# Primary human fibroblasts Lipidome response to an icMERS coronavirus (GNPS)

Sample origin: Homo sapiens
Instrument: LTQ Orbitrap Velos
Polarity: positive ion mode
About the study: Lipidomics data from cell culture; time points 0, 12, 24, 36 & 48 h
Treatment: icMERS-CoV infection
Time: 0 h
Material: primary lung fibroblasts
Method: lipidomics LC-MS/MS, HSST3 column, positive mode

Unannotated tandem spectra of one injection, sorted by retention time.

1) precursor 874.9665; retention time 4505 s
strong (>30%): 858.073 857.178
medium (5-30%): 601.704 575.752
weak (<5%): 856.388 840.039 814.961 603.637 577.711 562.790

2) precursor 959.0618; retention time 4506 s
strong (>30%): 959.061
medium (5-30%): 733.509 677.847 651.928 249.090 123.117 111.117 109.101 97.101 95.085

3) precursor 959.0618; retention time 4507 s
strong (>30%): 942.179 941.244
medium (5-30%): 924.310 898.942
weak (<5%): 940.097 913.041 905.875 901.078 631.775 605.437

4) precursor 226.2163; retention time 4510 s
strong (>30%): 167.174 166.077 100.081 86.114
medium (5-30%): 209.104 208.160 169.150 168.175 150.124 141.108

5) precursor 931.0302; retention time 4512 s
strong (>30%): 914.190 913.161
medium (5-30%): 646.872 619.911 618.927
weak (<5%): 896.166 870.666

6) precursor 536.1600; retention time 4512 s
strong (>30%): 344.975 299.061 281.050 149.044
medium (5-30%): 417.856 415.035 359.028 225.042 221.084 167.055

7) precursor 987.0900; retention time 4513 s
strong (>30%): 987.095
medium (5-30%): 907.026 632.499 184.074 148.153 125.131 123.117 111.116 106.890 97.101

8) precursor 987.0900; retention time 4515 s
strong (>30%): 970.175 969.222
medium (5-30%): 968.170 952.174 927.225
weak (<5%): 950.905 926.369 688.050 650.757 631.689

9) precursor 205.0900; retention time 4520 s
strong (>30%): 188.128 187.150 149.078
medium (5-30%): 200.208 163.978 163.208 159.101 135.108 123.036 109.063

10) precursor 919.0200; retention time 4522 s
strong (>30%): 880.721 818.517 798.994 372.923 295.322 281.771 213.835 210.931 184.072 106.889

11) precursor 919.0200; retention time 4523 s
strong (>30%): 902.021 900.964
medium (5-30%): 884.119 882.884 871.776 860.713 859.830 858.816 831.125 691.704

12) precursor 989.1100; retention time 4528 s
strong (>30%): 972.206 971.130
medium (5-30%): 929.397
weak (<5%): 973.092 954.178 953.260 928.615 926.186 689.843 662.620

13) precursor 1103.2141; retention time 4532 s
strong (>30%): 1085.283
medium (5-30%): 1086.360 1059.127 1043.049 1015.228 1003.457 915.823 881.448 749.926 680.965

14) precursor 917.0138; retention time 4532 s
strong (>30%): 917.012
medium (5-30%): 563.090 449.540 282.953 231.843 223.051 184.073 140.146 111.117 106.893

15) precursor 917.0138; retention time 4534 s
strong (>30%): 900.150 899.084
medium (5-30%): 881.997 880.916 857.767 856.915
weak (<5%): 884.981 858.888 829.000 661.732

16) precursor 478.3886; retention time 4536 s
strong (>30%): 461.346 460.460
medium (5-30%): 459.383 450.418 443.461 442.448 433.476 420.357 418.390 405.122

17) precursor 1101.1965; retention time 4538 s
strong (>30%): 1084.320 1083.376 1066.319 1043.002
medium (5-30%): 1065.645 1048.357 1041.155 982.241 919.072 801.707

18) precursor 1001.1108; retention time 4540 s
strong (>30%): 984.167 983.038
medium (5-30%): 984.829 966.352 965.445 941.868 941.066 914.053 890.046 854.748

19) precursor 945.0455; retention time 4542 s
strong (>30%): 945.046
medium (5-30%): 779.751 587.208 244.126 212.905 184.073 125.132 111.116 106.890 97.101

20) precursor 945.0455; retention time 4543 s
strong (>30%): 928.191 927.164
weak (<5%): 929.143 926.112 915.214 910.063 909.189 886.932 885.762

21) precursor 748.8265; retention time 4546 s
strong (>30%): 338.377 300.325 184.073
medium (5-30%): 748.832 660.734 328.357
weak (<5%): 618.689 576.642

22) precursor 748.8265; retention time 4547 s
strong (>30%): 300.322
medium (5-30%): 730.725 338.406
weak (<5%): 731.818 660.795 364.315 328.379 282.340 184.076

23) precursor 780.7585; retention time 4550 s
strong (>30%): 184.072
medium (5-30%): 760.020 738.494 565.463 389.302 330.267 302.354 167.030 162.028 106.888

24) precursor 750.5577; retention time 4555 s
strong (>30%): 733.694 732.700 661.987 493.809 364.319 300.372
medium (5-30%): 714.930 692.695 390.370 387.305

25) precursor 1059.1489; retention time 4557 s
strong (>30%): 1041.054 907.530 605.453 550.240 534.552 398.234 313.191 303.768 203.915 201.126

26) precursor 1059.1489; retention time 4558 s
strong (>30%): 1042.257
medium (5-30%): 1041.103
weak (<5%): 1043.223 1024.356 999.229 996.332

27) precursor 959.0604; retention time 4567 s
strong (>30%): 942.203 941.191
medium (5-30%): 924.314 647.994 646.911
weak (<5%): 930.864 901.070 900.123 899.117 659.816

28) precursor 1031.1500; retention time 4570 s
strong (>30%): 1014.391 1013.070
medium (5-30%): 1013.755 1001.013 995.952 972.917 971.417 968.305 947.141 856.148

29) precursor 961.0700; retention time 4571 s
strong (>30%): 944.070 943.274 925.974
medium (5-30%): 945.006 942.357 926.992 924.905 901.901 647.890 646.919

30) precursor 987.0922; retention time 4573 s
strong (>30%): 970.112
medium (5-30%): 969.102
weak (<5%): 970.843 967.858 952.102 945.167 929.033 927.910 927.031

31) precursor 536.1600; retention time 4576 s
strong (>30%): 415.036 299.061 281.051 149.045
medium (5-30%): 417.856 359.028 344.976 223.063 221.084 167.055

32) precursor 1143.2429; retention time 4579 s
strong (>30%): 1143.244 1125.399
medium (5-30%): 1126.444 1083.381 1037.211
weak (<5%): 1055.282 1039.354 986.075 891.978 743.107

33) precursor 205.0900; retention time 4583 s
strong (>30%): 187.123 149.031
medium (5-30%): 188.086 177.149 163.965 161.140 159.172 145.054 135.144 109.110

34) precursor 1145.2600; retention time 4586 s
strong (>30%): 1127.413 1084.886 892.727
medium (5-30%): 1128.580 1087.449 1068.028 971.144 923.144 893.787 606.750

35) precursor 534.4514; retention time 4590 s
strong (>30%): 517.496 516.481
medium (5-30%): 525.796 499.410 476.487 475.398 474.332 461.373 439.477 376.396

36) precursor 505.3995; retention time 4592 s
strong (>30%): 487.519
medium (5-30%): 497.045 488.496 473.507 447.368 445.528 411.366 359.280 283.134 281.100

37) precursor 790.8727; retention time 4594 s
strong (>30%): 790.876 300.325 184.073
medium (5-30%): 772.861 534.594 338.377 185.076 121.028
weak (<5%): 296.330 282.316

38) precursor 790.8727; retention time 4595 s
strong (>30%): 300.328
medium (5-30%): 773.864 772.879 605.634
weak (<5%): 649.690 591.408 328.346 184.012

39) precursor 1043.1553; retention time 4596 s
strong (>30%): 1026.278 1025.209
medium (5-30%): 1008.361 1007.315 987.135 984.580 983.384 718.771 687.688 646.647

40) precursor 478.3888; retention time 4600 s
strong (>30%): 461.433 460.436
medium (5-30%): 470.111 459.501 437.297 434.491 420.511 418.251 415.406 405.308

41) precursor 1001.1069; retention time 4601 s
strong (>30%): 984.274 983.199
medium (5-30%): 981.211 941.138 913.271 868.836 809.760 737.665 628.299 536.429

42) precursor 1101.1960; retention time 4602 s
strong (>30%): 1084.325
medium (5-30%): 1083.343
weak (<5%): 1065.170 1048.493 1043.047 1041.033 1008.323

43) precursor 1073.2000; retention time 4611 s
strong (>30%): 1056.154 1055.137
medium (5-30%): 1037.316 1029.181 1016.092 1015.034 1013.523 1011.300 993.003 787.793

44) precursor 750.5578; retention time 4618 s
strong (>30%): 732.810 390.357 364.353
medium (5-30%): 733.800 732.065 692.712 690.604 663.664 577.807 361.431

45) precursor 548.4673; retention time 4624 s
strong (>30%): 531.464 530.584 475.457
medium (5-30%): 532.173 490.373 489.416 488.459 474.531 471.424 463.339

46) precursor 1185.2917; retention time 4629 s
strong (>30%): 1168.504 1167.484 1149.568
medium (5-30%): 1143.643 1125.375 1097.223 1073.403 935.117 837.872 668.577

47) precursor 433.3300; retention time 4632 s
strong (>30%): 98.984
medium (5-30%): 320.918 210.949 208.953
weak (<5%): 322.915 212.947 149.023

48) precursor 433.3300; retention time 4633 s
strong (>30%): 415.427 322.986 321.023 289.193 275.129
medium (5-30%): 416.309 319.004 293.323 141.113 127.097

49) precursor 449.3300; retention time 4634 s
strong (>30%): 431.420 291.217 290.247 142.174 141.102
medium (5-30%): 433.292 432.396 309.351 308.361 289.350

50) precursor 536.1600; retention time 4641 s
strong (>30%): 415.035 299.061 281.050 149.044
medium (5-30%): 503.106 476.869 359.028 344.975 221.083 167.055

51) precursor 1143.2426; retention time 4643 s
strong (>30%): 1143.253 1126.528
medium (5-30%): 1141.675 1125.221 1083.814 1083.051 891.763 795.458 619.026
weak (<5%): 600.864

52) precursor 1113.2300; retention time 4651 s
strong (>30%): 1113.237 1095.374
medium (5-30%): 1096.537 1093.888 1077.392
weak (<5%): 1055.351 1054.181 1009.382 859.630 642.547

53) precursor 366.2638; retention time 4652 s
strong (>30%): 349.385 348.301
medium (5-30%): 331.388 323.191 309.252 306.183 292.316 279.065 239.276 208.979

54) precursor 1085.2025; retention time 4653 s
strong (>30%): 1068.277 1067.163 1025.021
medium (5-30%): 1049.593 1047.205 1041.819 1026.986 937.559 909.002 853.228

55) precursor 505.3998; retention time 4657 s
strong (>30%): 487.466
medium (5-30%): 496.974 489.165 488.330 447.467 445.456 431.354 417.353 283.194 281.116

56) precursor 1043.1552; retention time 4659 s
strong (>30%): 1026.254 1025.160 982.987
medium (5-30%): 1007.141 999.196 997.428 983.785 968.208 955.104 785.901

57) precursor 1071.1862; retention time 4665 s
strong (>30%): 1054.242 1053.214 1010.808
medium (5-30%): 1040.970 1037.073 1035.831 1025.188 1013.785 1012.735 998.351

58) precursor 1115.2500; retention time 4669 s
strong (>30%): 1098.008 1097.307 1057.124 1055.121 1030.522 983.182
medium (5-30%): 1075.575 1070.040 1039.438 1001.093

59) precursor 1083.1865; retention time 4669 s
strong (>30%): 1083.185
medium (5-30%): 930.398 771.009 572.987 547.546 461.050 449.768 400.142 220.856 184.072

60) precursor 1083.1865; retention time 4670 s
strong (>30%): 1066.297 1065.299
medium (5-30%): 1067.198 1048.336 1047.293 1024.061 1023.222 1021.132 997.928 981.149

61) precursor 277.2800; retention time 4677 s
strong (>30%): 146.156 132.116
medium (5-30%): 260.164 259.228
weak (<5%): 221.273 219.073 203.240

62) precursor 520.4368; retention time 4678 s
strong (>30%): 503.419 502.503
medium (5-30%): 511.303 504.278 485.479 462.416 461.664 460.391 447.406 371.165

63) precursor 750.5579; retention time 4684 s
strong (>30%): 732.662 690.609 364.332
medium (5-30%): 733.727 626.766 596.841 595.756 392.328 390.369 387.365

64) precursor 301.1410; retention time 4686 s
strong (>30%): 283.229
medium (5-30%): 284.141 273.332 265.241 259.091 227.127 213.118 191.143 185.065 139.131

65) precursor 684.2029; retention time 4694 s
strong (>30%): 552.606 359.027 355.069 341.017 225.042 221.083
medium (5-30%): 429.087 285.009 239.094 149.044

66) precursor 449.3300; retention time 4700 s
strong (>30%): 433.218 431.411 291.245 290.162 289.079 141.068
medium (5-30%): 432.360 413.353 309.196 308.246

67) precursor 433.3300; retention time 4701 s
strong (>30%): 98.984
medium (5-30%): 210.949 208.952
weak (<5%): 322.916 320.918 212.947 149.022

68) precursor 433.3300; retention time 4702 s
strong (>30%): 416.371 415.325 322.980 320.944 289.169 275.127
medium (5-30%): 319.092 307.378 210.997 141.153

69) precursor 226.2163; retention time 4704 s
strong (>30%): 208.172 167.113 166.091 150.088 86.117
medium (5-30%): 209.151 184.161 168.071 141.089 100.074

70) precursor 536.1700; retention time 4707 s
strong (>30%): 415.035 299.061 281.050 149.045
medium (5-30%): 503.106 476.869 417.856 359.028 344.975 167.055

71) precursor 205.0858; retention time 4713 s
strong (>30%): 188.090 187.088 164.059 149.067
medium (5-30%): 177.044 163.183 160.150 159.176 145.102 95.119

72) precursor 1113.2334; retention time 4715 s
strong (>30%): 1095.991 1095.285 1040.263 1028.722
medium (5-30%): 1070.241 1053.998 1033.007 1011.314 690.250 383.400

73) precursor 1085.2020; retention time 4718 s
strong (>30%): 1068.297 1067.197 1025.057
medium (5-30%): 1051.822 1040.923 1025.803 967.028 932.841 913.161 604.987

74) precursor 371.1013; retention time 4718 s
strong (>30%): 352.393 285.009
medium (5-30%): 355.069 353.399 299.061 266.998 240.057 149.044 95.086
weak (<5%): 281.050

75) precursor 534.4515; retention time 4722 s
strong (>30%): 517.464 516.473
medium (5-30%): 499.399 493.450 488.660 476.260 475.160 474.260 461.317 385.321

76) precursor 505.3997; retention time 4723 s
strong (>30%): 488.397 487.467
medium (5-30%): 497.126 469.573 463.135 447.409 445.461 283.125 282.169 281.121

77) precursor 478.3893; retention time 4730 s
strong (>30%): 419.851 360.838 322.913
medium (5-30%): 418.856 304.903 263.900
weak (<5%): 437.863 281.912 123.080 109.102

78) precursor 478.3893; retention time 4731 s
strong (>30%): 461.411 460.494
medium (5-30%): 459.564 450.434 443.405 420.238 419.240 418.353 393.954 391.437

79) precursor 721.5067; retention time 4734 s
strong (>30%): 704.635 703.652 661.567 595.493
medium (5-30%): 705.665 702.731 686.771 685.744 663.773 633.265

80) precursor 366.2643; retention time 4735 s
strong (>30%): 349.321 348.321
medium (5-30%): 331.260 324.231 308.242 306.176 288.349 282.266 278.318 250.305

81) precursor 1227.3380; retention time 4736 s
strong (>30%): 1210.402 1209.511 1185.875 1168.223 1139.234 1127.407 1123.194 1084.523 1027.084 962.232

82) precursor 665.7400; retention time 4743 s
strong (>30%): 665.735
medium (5-30%): 647.725 646.721 353.396 352.393
weak (<5%): 357.391 356.387 338.378

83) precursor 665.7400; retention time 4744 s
strong (>30%): 647.815 646.874 609.501
medium (5-30%): 648.797 630.632 610.262 608.573 607.503 553.572 552.574

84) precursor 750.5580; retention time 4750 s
strong (>30%): 732.795 364.312
medium (5-30%): 733.743 692.568 690.922 632.949 626.815 390.411 387.276 283.322

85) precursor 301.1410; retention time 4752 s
strong (>30%): 284.263 283.245 241.208
medium (5-30%): 273.300 265.292 259.119 257.094 230.095 195.141 183.148

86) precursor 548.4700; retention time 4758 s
strong (>30%): 528.919 456.695 365.234 357.050 208.023 153.856 133.085 124.152 120.995 106.891

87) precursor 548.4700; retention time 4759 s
strong (>30%): 531.450 530.494 475.533
medium (5-30%): 539.675 502.676 490.391 489.388 488.241 471.347 461.362

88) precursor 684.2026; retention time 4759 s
strong (>30%): 552.606 359.028 341.017 285.009 225.042 221.083 149.044
medium (5-30%): 355.069 299.061 239.094

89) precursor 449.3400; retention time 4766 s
strong (>30%): 431.413 291.165 290.159 142.132 141.105
medium (5-30%): 433.164 432.285 391.401 309.207 289.050

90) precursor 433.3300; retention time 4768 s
strong (>30%): 415.425 322.937 320.930 289.242 275.127
medium (5-30%): 416.336 318.962 210.950 141.152 127.044

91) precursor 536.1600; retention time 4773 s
strong (>30%): 415.036 299.061 281.051 149.045
medium (5-30%): 503.106 476.869 417.856 359.028 344.976 167.055

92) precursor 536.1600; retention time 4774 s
strong (>30%): 519.192 503.194
medium (5-30%): 281.102
weak (<5%): 517.673

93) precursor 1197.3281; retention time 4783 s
strong (>30%): 1197.339 1179.306
medium (5-30%): 1180.346 1165.889 1162.106 1140.480 1095.052 1046.554 953.131 826.817

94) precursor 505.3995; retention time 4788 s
strong (>30%): 487.500
medium (5-30%): 496.994 488.464 469.341 447.364 446.329 445.424 431.248 417.263 283.190

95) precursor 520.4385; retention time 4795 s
strong (>30%): 503.396 502.551
medium (5-30%): 504.363 461.293 460.315 371.214
weak (<5%): 484.535 462.436 408.408 281.143

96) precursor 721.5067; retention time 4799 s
strong (>30%): 704.620 703.488 661.640
medium (5-30%): 705.707 685.785 678.506 663.601 662.664 636.452 595.422

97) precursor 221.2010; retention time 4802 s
strong (>30%): 203.123
medium (5-30%): 203.956 193.215 179.156 175.177 165.057 163.070 137.086 135.952 118.113

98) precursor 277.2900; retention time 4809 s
strong (>30%): 146.095 132.072
medium (5-30%): 259.174
weak (<5%): 235.283 221.156 217.094 203.057 146.827

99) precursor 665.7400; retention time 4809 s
strong (>30%): 665.734 352.392
medium (5-30%): 647.724 646.720 356.387 353.396
weak (<5%): 357.390 338.376

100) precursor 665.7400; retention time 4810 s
strong (>30%): 647.801 646.863 609.511
medium (5-30%): 648.778 630.628 608.513 553.487 552.447
weak (<5%): 607.566 483.530
